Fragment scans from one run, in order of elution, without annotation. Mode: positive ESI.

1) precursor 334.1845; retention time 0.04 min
97.0219 (28), 99.0242 (18), 101.0325 (37), 109.0842 (13), 111.0795 (14), 112.9243 (23), 114.9593 (23), 123.0166 (13), 149.0050 (28), 157.0571 (16), 166.9787 (22), 169.0959 (28), 171.0486 (42), 187.0775 (11), 257.0909 (16), 299.1522 (16), 316.1769 (30), 317.1591 (100)

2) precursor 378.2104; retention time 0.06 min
95.0080 (16), 97.0064 (19), 99.0220 (32), 109.0202 (12), 113.1132 (23), 115.0914 (21), 123.1057 (21), 141.1259 (17), 157.0807 (29), 227.2438 (16), 247.9940 (30), 315.2430 (16), 319.6646 (12), 332.3425 (15), 333.3147 (12), 343.0238 (26), 360.2772 (100), 361.2540 (79)

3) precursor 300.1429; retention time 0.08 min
123.0051 (2), 200.1165 (3), 207.0834 (2), 212.1852 (2), 223.1853 (2), 226.0709 (2), 236.1971 (3), 236.9021 (3), 240.1857 (5), 241.1006 (6), 242.1112 (3), 254.1262 (4), 255.1790 (6), 258.9056 (3), 265.2222 (6), 268.0899 (4), 282.0968 (41), 283.0935 (100)

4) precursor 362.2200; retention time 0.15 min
97.0382 (10), 99.0243 (12), 101.1095 (8), 111.1026 (6), 113.0049 (5), 115.0625 (5), 123.0271 (9), 153.0764 (6), 157.0619 (13), 215.1928 (11), 275.3220 (6), 285.2889 (8), 299.1569 (10), 302.2275 (6), 317.2460 (10), 327.2595 (27), 344.2582 (31), 345.2016 (100)

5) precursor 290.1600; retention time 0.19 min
169.0533 (13), 185.1487 (3), 226.9890 (22), 245.1622 (3), 255.1201 (5), 272.0058 (8), 273.1091 (100), 273.8944 (2)

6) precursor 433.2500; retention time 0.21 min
127.0664 (10), 141.0941 (16), 211.0936 (11), 289.3048 (18), 303.1485 (12), 321.0519 (19), 322.9331 (20), 331.2871 (13), 345.1543 (17), 361.0034 (10), 371.1950 (13), 373.0839 (27), 375.0624 (17), 387.2851 (12), 389.2301 (18), 397.3208 (18), 415.2397 (100), 416.2992 (83)

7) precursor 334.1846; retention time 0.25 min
99.0200 (19), 101.0404 (41), 109.0724 (33), 111.0606 (24), 112.9612 (35), 115.0213 (33), 123.0238 (21), 149.0439 (31), 155.0914 (14), 167.0538 (18), 169.0919 (45), 171.0927 (35), 204.1200 (15), 257.1919 (19), 289.1426 (14), 299.2975 (17), 316.2491 (35), 317.2123 (100)

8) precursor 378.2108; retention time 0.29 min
95.0681 (16), 97.0710 (25), 98.9407 (35), 110.8968 (21), 112.9588 (17), 115.1038 (18), 123.0267 (28), 139.0289 (26), 141.0986 (18), 157.0976 (16), 248.1689 (28), 315.1114 (18), 318.2340 (14), 332.2755 (16), 342.3031 (16), 343.2325 (23), 360.2103 (100), 361.2449 (77)

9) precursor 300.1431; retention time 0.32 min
122.0513 (4), 123.1165 (2), 153.0101 (3), 155.0222 (3), 164.1148 (2), 225.2222 (5), 237.2238 (4), 240.1564 (4), 254.2189 (7), 255.1591 (3), 264.2368 (5), 265.1730 (4), 268.1694 (6), 282.1801 (44), 283.1231 (100), 284.1608 (4)

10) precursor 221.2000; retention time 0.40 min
85.1207 (3), 111.0864 (3), 124.9931 (4), 136.0289 (3), 149.0422 (6), 151.1383 (3), 157.0332 (3), 161.1010 (7), 163.0017 (19), 164.0545 (3), 165.1022 (11), 175.1500 (33), 177.0885 (4), 179.0655 (5), 185.1643 (4), 193.1990 (6), 203.1311 (100), 203.8356 (8)

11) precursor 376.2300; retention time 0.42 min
97.0314 (7), 99.0721 (11), 101.0363 (6), 112.9855 (7), 123.0537 (6), 141.0215 (6), 157.0154 (20), 169.0721 (8), 214.9855 (11), 288.7529 (11), 299.1377 (8), 313.1871 (12), 316.1623 (11), 331.1783 (16), 340.1288 (5), 341.0893 (51), 358.1802 (24), 359.1626 (100)

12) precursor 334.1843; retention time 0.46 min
97.0207 (30), 99.0095 (17), 100.9792 (39), 109.0041 (20), 111.0730 (19), 112.9366 (23), 114.9904 (33), 123.0196 (12), 126.9861 (13), 130.9911 (12), 149.0447 (27), 167.0032 (21), 169.0925 (30), 171.0387 (44), 289.1435 (15), 299.1022 (12), 316.3309 (24), 317.1238 (100)

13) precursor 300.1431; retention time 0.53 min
198.2308 (4), 212.2549 (3), 223.0566 (5), 225.1472 (4), 236.2776 (2), 244.2281 (3), 253.9520 (4), 255.3023 (5), 258.1339 (2), 264.0071 (4), 272.3285 (3), 282.1548 (29), 283.2644 (100)

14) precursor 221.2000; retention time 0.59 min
94.8902 (6), 109.1202 (5), 113.1247 (10), 119.0973 (3), 125.1200 (7), 136.9603 (6), 143.1584 (3), 161.1060 (13), 163.1688 (14), 175.1443 (24), 177.2051 (8), 179.1733 (17), 193.1649 (6), 203.1251 (100), 204.1894 (3)

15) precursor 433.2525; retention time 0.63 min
141.1311 (15), 275.3315 (21), 289.1912 (15), 313.1307 (12), 320.9236 (18), 322.9729 (16), 335.2815 (13), 345.2150 (14), 370.6671 (11), 373.2181 (25), 375.1704 (12), 387.3075 (14), 388.3626 (10), 389.3594 (18), 397.2054 (14), 398.3887 (16), 415.1671 (94), 416.2462 (100)

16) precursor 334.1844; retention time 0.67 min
97.0134 (26), 99.0212 (13), 101.0172 (35), 109.0766 (21), 111.0617 (11), 112.9864 (23), 115.0582 (28), 123.0037 (12), 140.8697 (11), 149.0540 (27), 157.0647 (16), 167.0002 (19), 168.9764 (28), 170.9729 (44), 257.1459 (16), 299.2388 (24), 316.1545 (34), 317.1048 (100)

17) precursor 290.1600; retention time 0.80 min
169.0327 (11), 185.1530 (2), 227.1216 (23), 255.1045 (4), 271.2616 (2), 273.0610 (100)

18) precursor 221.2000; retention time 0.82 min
109.0316 (3), 111.0015 (4), 112.9728 (8), 123.0723 (4), 125.0072 (6), 133.1035 (6), 135.0649 (7), 151.0497 (3), 158.9769 (3), 161.0769 (20), 163.0370 (24), 165.1314 (4), 175.1422 (24), 177.1568 (6), 179.1183 (9), 193.1542 (9), 203.0579 (100), 204.0050 (13)

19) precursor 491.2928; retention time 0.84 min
194.9321 (7), 211.1209 (7), 252.2425 (7), 318.0413 (7), 347.2050 (8), 371.2214 (8), 393.2169 (7), 401.1671 (7), 403.2658 (19), 417.1534 (6), 431.1566 (26), 432.3048 (7), 433.1778 (23), 447.3205 (7), 456.3918 (20), 473.1799 (100), 474.2896 (42), 491.2890 (22)

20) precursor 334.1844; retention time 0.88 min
97.0247 (36), 98.9833 (22), 100.9947 (46), 109.0244 (27), 111.0957 (17), 113.0676 (43), 115.0731 (32), 123.0019 (20), 141.0681 (13), 148.9999 (40), 157.1532 (20), 167.0566 (22), 169.0293 (43), 171.0662 (41), 257.2717 (19), 299.1982 (26), 316.2803 (37), 317.1853 (100)

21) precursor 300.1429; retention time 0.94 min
110.9557 (3), 123.1432 (3), 163.1494 (4), 167.9470 (4), 204.2543 (3), 212.1582 (6), 237.2396 (4), 240.2055 (9), 241.1601 (10), 254.2129 (16), 255.2664 (15), 259.0663 (5), 264.2021 (10), 265.3060 (14), 281.2132 (7), 282.2306 (56), 283.1560 (100), 284.1968 (3)

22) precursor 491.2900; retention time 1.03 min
252.1669 (11), 291.0789 (8), 309.1887 (8), 317.2587 (10), 361.2437 (13), 391.1424 (7), 393.2068 (8), 403.2971 (12), 417.2663 (11), 429.2091 (12), 430.9202 (28), 432.2516 (11), 433.1201 (17), 446.1773 (8), 447.0783 (10), 456.3904 (9), 473.2292 (100), 474.3497 (46)

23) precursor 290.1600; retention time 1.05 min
169.0582 (12), 185.0836 (5), 227.2299 (17), 255.3089 (5), 272.0210 (10), 273.1251 (100)

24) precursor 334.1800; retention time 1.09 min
98.9481 (21), 101.0470 (49), 108.9974 (27), 111.0347 (20), 113.0188 (33), 114.9529 (35), 123.0427 (14), 149.0656 (19), 154.9743 (19), 167.0352 (24), 169.0363 (30), 170.9193 (41), 204.2168 (14), 256.9855 (18), 271.2035 (15), 299.1537 (20), 316.2052 (27), 317.1187 (100)

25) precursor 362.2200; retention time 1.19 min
99.0566 (20), 101.0372 (9), 113.0279 (14), 115.0784 (11), 123.0398 (9), 141.1503 (6), 157.1149 (17), 232.1320 (6), 285.2905 (8), 287.2672 (6), 299.2294 (12), 302.2387 (11), 303.3588 (6), 317.2850 (9), 327.2618 (23), 343.2892 (5), 344.3246 (41), 345.2154 (100)

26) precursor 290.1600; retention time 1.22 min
169.0423 (12), 185.0961 (4), 226.9904 (17), 255.1918 (3), 273.0867 (100)

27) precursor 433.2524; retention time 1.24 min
275.1153 (9), 285.1366 (13), 289.1550 (14), 303.1633 (10), 320.9254 (21), 322.9931 (18), 345.1447 (13), 359.1227 (21), 371.2815 (11), 373.0424 (26), 375.2065 (23), 388.3627 (11), 389.1451 (18), 397.1315 (17), 398.2057 (15), 415.1655 (100), 416.2233 (91), 424.8696 (9)

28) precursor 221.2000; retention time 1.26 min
109.0578 (7), 111.1508 (6), 113.0070 (5), 121.0969 (3), 125.0814 (2), 127.0673 (4), 131.0142 (3), 137.8921 (4), 149.1177 (8), 150.1793 (5), 161.1711 (16), 163.1927 (22), 164.0317 (2), 175.0959 (25), 179.1288 (12), 193.1207 (11), 203.1279 (100), 204.1838 (9)

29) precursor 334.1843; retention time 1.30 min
97.0522 (44), 99.0740 (18), 100.9998 (50), 109.0088 (20), 111.0566 (23), 112.9711 (28), 114.9818 (32), 139.0578 (16), 141.1358 (14), 148.9906 (35), 157.1312 (20), 167.0000 (22), 169.0625 (35), 171.0536 (57), 204.2134 (16), 299.2132 (27), 316.3705 (41), 317.2058 (100)

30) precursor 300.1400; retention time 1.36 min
168.1519 (5), 194.2393 (4), 210.0429 (4), 212.2000 (2), 225.2386 (6), 237.2328 (3), 240.2968 (6), 241.0471 (6), 249.2047 (2), 254.2497 (4), 255.1923 (10), 257.9747 (3), 265.2469 (6), 268.1908 (3), 282.1715 (39), 283.1440 (100)

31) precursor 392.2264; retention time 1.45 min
97.1071 (22), 99.0233 (31), 101.0834 (12), 111.0647 (22), 113.0608 (27), 115.1165 (16), 149.0496 (45), 150.1122 (22), 157.0891 (17), 280.2482 (34), 329.1948 (25), 332.2304 (11), 346.2820 (17), 348.1815 (11), 350.4185 (11), 357.3358 (49), 374.2372 (100), 375.2021 (87)

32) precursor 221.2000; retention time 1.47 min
109.0456 (9), 111.0927 (12), 123.1596 (8), 125.0758 (4), 134.9794 (4), 137.0727 (11), 146.9568 (5), 149.0911 (8), 159.1357 (7), 161.0254 (15), 163.0729 (18), 175.0876 (23), 177.0146 (5), 179.1452 (26), 180.1292 (4), 193.1849 (15), 203.0977 (100), 204.2056 (9)

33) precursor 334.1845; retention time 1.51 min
96.9727 (42), 99.0831 (21), 100.9879 (55), 108.9837 (31), 111.0301 (24), 113.0290 (46), 115.0230 (42), 123.0814 (23), 141.0295 (19), 149.0659 (40), 155.0516 (22), 167.0179 (29), 168.9884 (47), 171.0214 (61), 271.1273 (18), 299.2139 (25), 316.2159 (44), 317.0814 (100)

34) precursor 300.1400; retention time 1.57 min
158.0526 (3), 179.1935 (3), 184.9078 (3), 199.0347 (3), 223.1453 (5), 226.2228 (4), 236.1077 (3), 237.1613 (6), 240.2757 (10), 241.1109 (8), 254.2322 (12), 255.1393 (7), 258.2139 (3), 263.9797 (8), 265.1559 (4), 270.0081 (3), 282.1670 (58), 283.1522 (100)

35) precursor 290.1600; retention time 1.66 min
169.0346 (12), 185.2007 (3), 227.0091 (25), 255.1068 (5), 272.0087 (4), 273.0725 (100)

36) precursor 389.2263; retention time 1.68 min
163.0994 (6), 172.9813 (8), 197.1818 (9), 261.2339 (9), 266.9940 (7), 291.1764 (6), 299.1870 (6), 327.0801 (16), 329.1141 (24), 331.2307 (19), 343.2611 (7), 344.2952 (9), 345.2907 (10), 353.3492 (17), 354.2483 (9), 361.2980 (7), 371.2215 (100), 372.2426 (70)

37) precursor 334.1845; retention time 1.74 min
96.9996 (42), 98.9540 (18), 101.0154 (42), 109.0412 (17), 111.0217 (12), 113.0021 (30), 114.9811 (23), 123.0603 (18), 141.0534 (13), 149.0453 (27), 154.9995 (16), 157.0194 (14), 167.0797 (22), 168.9644 (27), 170.9792 (35), 299.2035 (18), 316.1998 (34), 317.0824 (100)

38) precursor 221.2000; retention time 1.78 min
108.9654 (7), 118.9985 (6), 121.0378 (4), 125.0343 (13), 132.9892 (5), 144.1329 (7), 147.1208 (9), 159.0585 (7), 161.0615 (13), 163.0507 (12), 175.1298 (10), 177.1522 (5), 179.1766 (15), 185.2174 (3), 193.0857 (21), 194.2499 (5), 203.1106 (100), 204.2313 (6)

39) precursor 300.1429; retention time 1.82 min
134.0254 (2), 198.2407 (4), 201.1847 (2), 212.0414 (2), 214.1217 (3), 223.2173 (2), 227.9341 (3), 237.1790 (10), 239.1499 (5), 240.2258 (9), 241.1850 (2), 246.1826 (2), 254.1677 (9), 255.2589 (16), 270.2335 (2), 281.9996 (27), 283.1703 (100), 283.9699 (4)

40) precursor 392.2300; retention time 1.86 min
99.0143 (12), 111.0394 (14), 113.0118 (23), 148.9830 (17), 150.1276 (20), 157.0203 (25), 169.1466 (14), 280.1139 (22), 304.1588 (13), 315.2174 (15), 329.1285 (23), 332.1591 (26), 347.2461 (13), 349.2293 (14), 351.0764 (15), 357.2559 (33), 374.2289 (94), 375.2670 (100)

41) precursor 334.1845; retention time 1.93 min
96.9921 (41), 99.0452 (23), 100.9798 (44), 109.0182 (21), 111.0623 (21), 112.9504 (30), 114.9939 (36), 123.0731 (16), 148.9346 (28), 155.0012 (16), 157.0839 (17), 166.9849 (33), 169.0271 (28), 171.0201 (39), 257.1731 (23), 299.1293 (25), 316.1873 (46), 317.1158 (100)

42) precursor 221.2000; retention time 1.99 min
89.0506 (6), 110.0740 (5), 115.0440 (8), 119.0129 (3), 123.0266 (4), 125.0599 (8), 133.1114 (10), 147.0484 (12), 149.0475 (9), 161.0732 (20), 163.1199 (16), 165.0912 (9), 175.0967 (27), 177.2195 (5), 179.0894 (15), 193.1711 (13), 203.0746 (100), 203.9567 (12)

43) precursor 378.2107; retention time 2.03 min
97.0596 (22), 98.9838 (35), 109.0579 (12), 111.0525 (18), 113.0372 (17), 115.0319 (27), 122.9781 (22), 141.1077 (14), 157.0306 (17), 169.1337 (13), 248.2088 (21), 290.0493 (13), 315.0221 (18), 318.1568 (21), 333.2189 (12), 343.1876 (19), 360.2137 (100), 361.1650 (83)

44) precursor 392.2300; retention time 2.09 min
98.9514 (19), 113.0845 (32), 123.0086 (19), 148.9469 (20), 150.0260 (15), 156.9201 (28), 167.0545 (14), 231.9254 (13), 280.2085 (19), 329.2323 (13), 332.1711 (14), 333.0154 (13), 341.2138 (12), 347.0655 (33), 356.1018 (27), 357.2066 (36), 374.1117 (73), 375.1552 (100)

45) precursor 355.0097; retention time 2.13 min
222.9082 (8), 225.1402 (7), 239.0985 (8), 249.1018 (8), 253.0888 (7), 267.1647 (17), 281.2260 (11), 292.9750 (26), 294.2234 (7), 295.0314 (49), 296.1909 (7), 309.0065 (67), 310.0290 (13), 311.0502 (25), 313.2625 (9), 319.2682 (14), 336.1518 (19), 337.1223 (100)

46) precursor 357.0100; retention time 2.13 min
143.0812 (2), 160.0596 (1), 229.0812 (1), 240.9970 (1), 247.0918 (11), 248.0954 (2), 252.9966 (2), 267.0120 (3), 295.0088 (1), 295.9925 (2), 296.9864 (17), 310.0085 (2), 311.0020 (15), 313.0179 (1), 338.9969 (2), 357.0075 (100)

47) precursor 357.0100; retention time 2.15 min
137.1319 (6), 169.0640 (6), 209.0573 (8), 247.2083 (7), 269.2166 (12), 295.1415 (18), 297.1102 (32), 299.1605 (6), 310.2902 (8), 311.2012 (52), 312.1418 (6), 313.2019 (10), 321.2100 (11), 338.2066 (14), 339.2439 (100), 340.1764 (19), 348.0759 (9), 348.8522 (17)

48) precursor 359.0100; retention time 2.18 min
143.0812 (2), 160.0595 (1), 229.0812 (1), 242.9955 (1), 247.0915 (14), 248.0948 (1), 254.9953 (2), 268.0147 (1), 269.0113 (2), 297.0056 (2), 297.9880 (5), 298.9848 (17), 312.0033 (5), 313.0006 (14), 315.0172 (1), 317.0547 (1), 340.9951 (2), 359.0061 (100)

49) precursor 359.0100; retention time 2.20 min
227.1181 (6), 271.2218 (12), 295.2333 (8), 297.1336 (6), 298.1427 (6), 299.1869 (33), 301.3129 (7), 312.2815 (13), 313.1774 (36), 315.1407 (6), 316.2516 (9), 317.1472 (16), 323.2393 (18), 324.1490 (8), 339.2530 (8), 340.2554 (17), 341.2020 (100), 342.2567 (40)

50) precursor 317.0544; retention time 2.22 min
175.2048 (3), 189.1158 (3), 193.1361 (3), 239.1495 (4), 241.0895 (3), 253.0803 (5), 255.2194 (5), 257.1771 (4), 270.9845 (100), 272.1113 (5), 280.2600 (3), 281.2157 (5), 285.0398 (4), 289.0750 (46), 298.1297 (20), 299.0638 (83), 300.1174 (14), 317.0563 (30)

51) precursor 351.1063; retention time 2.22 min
109.1001 (11), 115.0932 (15), 117.0828 (6), 123.0802 (23), 143.0883 (14), 164.1234 (9), 171.1193 (100), 172.1221 (8), 192.0957 (19), 193.1015 (7), 217.0245 (7), 218.1569 (9), 246.1517 (6), 263.0317 (11), 263.1229 (7), 272.7729 (6), 307.0214 (25), 332.1788 (6)

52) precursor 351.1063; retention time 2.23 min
123.0765 (15), 171.0302 (27), 172.1138 (8), 179.1411 (7), 193.1942 (7), 210.1120 (24), 211.2054 (10), 218.1453 (29), 219.0797 (8), 290.2643 (7), 291.1834 (8), 293.1845 (23), 305.3298 (15), 307.1274 (11), 319.3323 (7), 332.3166 (31), 333.2531 (100), 334.2738 (5)

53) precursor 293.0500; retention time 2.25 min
159.9948 (48), 196.9803 (44), 215.0145 (100), 242.9399 (17), 247.1358 (5), 260.9799 (99), 275.0050 (59)

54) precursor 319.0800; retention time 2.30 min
98.9371 (5), 157.0266 (10), 157.9992 (4), 169.0211 (6), 193.1551 (5), 201.0281 (5), 221.2265 (6), 259.2539 (4), 271.2703 (6), 272.1487 (13), 273.1943 (14), 283.2329 (8), 290.0995 (5), 291.3272 (7), 299.2523 (7), 300.1549 (20), 301.1804 (52), 302.1219 (100)

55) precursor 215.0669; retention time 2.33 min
71.0821 (5), 83.0477 (17), 96.9690 (10), 101.0167 (23), 118.9583 (100), 136.9678 (4), 164.9799 (12), 183.0146 (4), 185.0086 (2), 197.0278 (7)

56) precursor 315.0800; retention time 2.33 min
118.9864 (3), 182.0421 (1), 187.1110 (2), 189.0282 (2), 219.0388 (6), 223.0858 (1), 227.1176 (3), 254.1046 (1), 255.1121 (8), 265.0961 (1), 269.1276 (4), 283.0099 (13), 285.0863 (3), 287.1382 (7), 297.1222 (5), 299.1017 (2), 300.1095 (8), 315.0787 (100)

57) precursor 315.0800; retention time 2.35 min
163.0168 (3), 181.1781 (4), 187.0996 (19), 219.2303 (5), 251.2703 (4), 255.1600 (16), 265.1339 (3), 268.1016 (3), 269.1951 (17), 270.1760 (3), 273.2362 (3), 279.2643 (8), 283.0388 (26), 287.1767 (32), 296.3099 (9), 297.1568 (100), 298.2529 (14), 300.2301 (4)

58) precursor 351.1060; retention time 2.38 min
123.0010 (9), 171.0675 (17), 210.0521 (52), 211.0325 (33), 218.0917 (28), 291.1692 (6), 293.0706 (23), 303.2303 (8), 304.3806 (14), 305.2407 (11), 308.3140 (5), 315.1807 (9), 319.1899 (10), 323.3036 (6), 331.3586 (11), 332.2578 (47), 333.1799 (100), 334.0847 (6)

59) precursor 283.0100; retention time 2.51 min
89.0198 (54), 123.0781 (5), 132.9691 (98), 177.0043 (100), 195.0705 (21), 209.1451 (5), 221.1077 (10), 223.0555 (4), 225.1312 (3), 237.2094 (3), 239.0908 (20), 241.1280 (2), 247.1605 (5), 251.1071 (2), 265.0526 (27)

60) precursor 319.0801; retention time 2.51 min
99.0438 (65), 158.0875 (27), 161.0363 (22), 217.8589 (24), 229.9665 (22), 231.1358 (37), 259.1139 (100), 287.1479 (29), 298.1793 (25), 302.1036 (25), 311.7919 (34)

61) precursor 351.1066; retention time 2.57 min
104.9918 (65), 123.0412 (44), 128.9530 (42), 163.1164 (24), 164.1224 (18), 171.1194 (100), 186.9113 (18), 186.9949 (74), 191.0881 (25), 192.0951 (50), 193.1004 (25), 210.1284 (37), 237.1097 (25), 263.1262 (20), 291.1204 (16), 291.1557 (31), 293.1343 (26), 333.2015 (15)

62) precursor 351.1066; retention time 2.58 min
123.0029 (8), 163.0709 (4), 171.0215 (7), 210.1087 (17), 211.0662 (5), 218.2304 (6), 233.1301 (3), 237.1779 (5), 249.1388 (4), 251.1512 (5), 263.1848 (7), 268.9995 (100), 291.2712 (18), 292.2551 (4), 293.2221 (13), 305.2777 (7), 332.2899 (13), 333.2070 (39)

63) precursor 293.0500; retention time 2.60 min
123.0457 (3), 178.9868 (2), 192.9937 (2), 196.9794 (42), 205.0503 (4), 211.0533 (6), 214.9673 (100), 233.0420 (6), 235.0336 (6), 237.0933 (2), 242.9554 (15), 251.0164 (2), 257.1678 (2), 260.9355 (96), 275.0264 (74)

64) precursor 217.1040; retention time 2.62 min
109.0869 (6), 111.0636 (10), 119.0350 (8), 125.0124 (7), 129.1320 (18), 134.9379 (5), 143.0135 (9), 155.0386 (25), 157.1706 (57), 157.9513 (22), 161.2070 (8), 166.9605 (7), 173.0523 (48), 175.9499 (11), 184.9803 (9), 189.1841 (17), 199.0397 (100), 200.2199 (12)

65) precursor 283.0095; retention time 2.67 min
89.0502 (53), 123.0750 (8), 133.0417 (92), 135.1074 (5), 177.0971 (100), 195.1382 (24), 201.0597 (8), 209.0992 (26), 221.0864 (12), 223.1805 (11), 224.1435 (4), 225.1719 (8), 237.2563 (6), 239.2065 (8), 247.1845 (5), 251.1881 (8), 265.2643 (65), 266.1387 (7)

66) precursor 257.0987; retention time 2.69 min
111.0594 (16), 117.0070 (34), 131.0740 (5), 133.1616 (4), 139.1564 (8), 155.0469 (13), 159.0732 (73), 169.1276 (9), 175.0838 (100), 183.1235 (5), 195.2048 (5), 197.1818 (10), 199.1900 (9), 201.2593 (5), 213.1772 (11), 225.1683 (21), 239.2747 (86), 240.1311 (18)

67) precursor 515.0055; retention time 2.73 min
104.9918 (32), 128.9530 (2), 186.9949 (100), 268.9978 (49), 383.2029 (2)

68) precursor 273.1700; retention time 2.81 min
128.0669 (10), 133.0553 (20), 145.0684 (10), 151.0716 (8), 152.9961 (5), 187.0937 (5), 191.0514 (17), 198.0591 (13), 199.2210 (8), 201.1059 (6), 213.2248 (12), 229.0711 (6), 231.1965 (9), 241.1248 (16), 245.1590 (9), 254.2213 (9), 255.2835 (100), 256.2428 (38)

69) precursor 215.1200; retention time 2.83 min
97.0042 (43), 121.0280 (49), 121.0643 (100), 154.9688 (91), 159.1160 (61), 167.0521 (61), 169.0314 (64), 169.0865 (51), 171.0383 (87), 173.0947 (65), 173.1324 (53), 183.0473 (86), 187.1237 (44), 187.1469 (50)

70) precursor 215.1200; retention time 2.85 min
82.8978 (10), 109.1370 (12), 119.0805 (16), 123.1583 (11), 137.0508 (11), 141.0282 (7), 155.0325 (16), 165.0280 (9), 166.9739 (10), 169.0755 (47), 170.9913 (14), 172.9379 (22), 179.0384 (28), 181.0135 (10), 183.1001 (18), 185.0941 (10), 187.1079 (13), 197.0817 (100)

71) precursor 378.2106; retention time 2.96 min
97.0629 (22), 98.9565 (34), 101.0176 (16), 111.0286 (9), 113.1025 (13), 115.0806 (21), 123.0040 (28), 137.1313 (10), 156.9751 (17), 248.2347 (13), 315.2381 (16), 318.2901 (13), 320.2394 (10), 342.2433 (12), 343.1790 (19), 346.2643 (9), 360.3280 (100), 361.1582 (51)

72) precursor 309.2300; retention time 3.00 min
101.0206 (7), 115.0056 (6), 116.9697 (94), 122.9448 (6), 165.0151 (3), 175.0672 (100), 175.8880 (3), 176.9478 (3), 193.0724 (28), 221.1079 (5), 233.0921 (41), 249.0206 (9), 251.1064 (43), 263.2328 (6), 267.1209 (5), 273.1383 (6), 277.2000 (5), 291.0493 (50)

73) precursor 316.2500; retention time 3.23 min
85.0226 (21), 155.0748 (9), 187.1719 (3), 239.1203 (2), 256.2627 (6), 257.2241 (100), 258.0955 (3), 270.2761 (3), 275.2173 (3), 281.2668 (6), 298.3352 (9), 299.1891 (35)

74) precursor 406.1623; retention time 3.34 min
157.1170 (10), 183.0749 (11), 276.2845 (12), 332.4074 (10), 343.1662 (24), 346.2915 (17), 347.3051 (11), 348.2266 (10), 349.0737 (9), 351.0854 (14), 361.2395 (13), 370.4055 (9), 371.2110 (31), 374.1821 (9), 383.2043 (10), 387.3017 (18), 388.2494 (69), 389.1403 (100)

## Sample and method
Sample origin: Homo sapiens
Acquired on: LTQ Velos ETD
Preparation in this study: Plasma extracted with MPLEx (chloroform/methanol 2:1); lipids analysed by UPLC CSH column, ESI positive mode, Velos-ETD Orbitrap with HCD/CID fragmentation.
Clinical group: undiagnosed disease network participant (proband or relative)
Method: LC-MS/MS lipidomics, positive mode
Material: blood plasma
Study: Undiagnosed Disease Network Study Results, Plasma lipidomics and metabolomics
